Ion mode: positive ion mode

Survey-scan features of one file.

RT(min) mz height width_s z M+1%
16.43 110.022 1.5e1 5 - -
16.43 705.662 1.1e1 3 - -
16.43 937.516 9.1e0 3 - -
16.44 661.599 2.0e1 6 - -
16.44 170.100 1.8e1 5 - -
16.44 561.491 1.4e1 4 - -
16.44 149.030 1.1e1 3 - -
16.44 724.641 9.4e0 5 - -
16.45 526.509 3.7e1 8 - -
16.45 413.250 3.2e1 6 - -
16.45 472.453 1.1e1 4 - -
16.45 467.415 8.1e0 6 - -
16.46 524.485 3.9e1 7 - -
16.46 182.976 2.8e1 5 - -
16.46 537.490 2.0e1 6 - -
16.46 102.096 1.5e1 3 - -
16.46 157.090 8.1e0 3 - -
16.46 452.392 7.1e0 3 - -
16.46 565.513 2.8e1 7 - -
16.46 635.592 2.4e1 4 - -
16.46 505.419 1.7e1 5 - -
16.46 518.445 1.4e1 7 - -
16.46 601.495 1.4e1 5 - -
16.47 568.542 4.8e1 9 - -
16.47 660.614 3.3e1 4 - -
16.47 607.555 3.0e1 3 - -
16.47 600.515 2.5e1 5 - -
16.47 494.436 1.8e1 5 - -
16.47 573.499 7.1e0 5 - -
16.48 551.522 2.2e1 5 - -
16.48 170.095 1.8e1 6 - -
16.48 703.491 1.3e1 6 - -
16.48 149.935 1.3e1 9 - -
16.49 265.957 3.6e1 5 - -
16.49 427.286 2.5e1 5 - -
16.49 633.582 2.2e1 4 - -
16.49 555.542 2.1e1 6 - -
16.49 443.301 1.6e1 9 - -
16.49 700.510 1.1e1 6 - -
16.50 649.609 2.2e1 5 - -
16.50 625.161 1.6e1 3 - -
16.50 485.312 1.4e1 8 - -
16.50 257.125 1.0e1 6 - -
16.50 707.445 8.1e0 4 - -
16.51 534.477 3.3e1 5 - -
16.51 666.615 3.0e1 3 - -
16.51 652.614 2.7e1 5 - -
16.51 661.439 2.4e1 5 - -
16.51 546.476 2.1e1 7 - -
16.51 663.624 1.8e1 5 - -
16.51 622.397 1.0e1 4 - -
16.51 571.553 9.1e0 4 - -
16.52 632.563 3.8e1 4 - -
16.52 650.616 3.6e1 3 - -
16.52 664.628 3.2e1 5 - -
16.52 103.962 2.4e1 13 - -
16.52 102.083 1.5e1 3 - -
16.52 526.386 1.1e1 6 - -
16.52 720.665 1.0e1 4 - -
16.52 145.989 8.4e0 5 - -
16.53 602.523 3.5e1 18 - -
16.53 554.532 3.5e1 4 - -
16.53 338.332 2.5e1 6 - -
16.53 498.459 1.9e1 4 - -
16.53 509.449 1.5e1 4 - -
16.53 430.887 1.3e1 8 - -
16.53 470.441 1.2e1 6 - -
16.53 575.366 1.1e1 3 - -
16.54 605.543 2.6e1 8 - -
16.54 532.439 2.3e1 3 - -
16.54 539.509 1.8e1 5 - -
16.54 103.967 1.4e1 5 - -
16.55 660.602 3.7e1 9 - -
16.55 124.094 1.4e1 8 - -
16.55 704.662 1.3e1 3 - -
16.55 581.398 7.6e0 3 - -
16.56 616.538 3.7e1 3 - -
16.56 624.599 3.6e1 6 - -
16.56 441.292 3.3e1 7 - -
16.56 304.965 2.1e1 5 - -
16.56 427.266 2.0e1 5 - -
16.56 501.351 1.6e1 3 - -
16.56 217.106 1.5e1 4 - -
16.56 105.961 1.4e1 5 - -
16.56 714.629 1.0e1 9 - -
16.57 226.949 4.0e1 11 - -
16.57 688.622 1.9e1 4 - -
16.57 684.588 1.4e1 4 - -
16.57 627.517 9.2e0 5 - -
16.57 636.607 3.6e1 6 - -
16.57 638.626 3.0e1 10 - -
16.57 510.466 3.0e1 5 - -
16.57 504.419 1.1e1 3 - -
16.58 576.519 4.5e1 7 - -
16.58 102.093 1.9e1 4 - -
16.59 674.606 2.6e1 5 - -
16.59 427.260 2.5e1 6 - -
16.59 587.488 1.2e1 3 - -
16.60 656.570 2.6e1 3 - -
16.60 666.635 2.0e1 5 - -
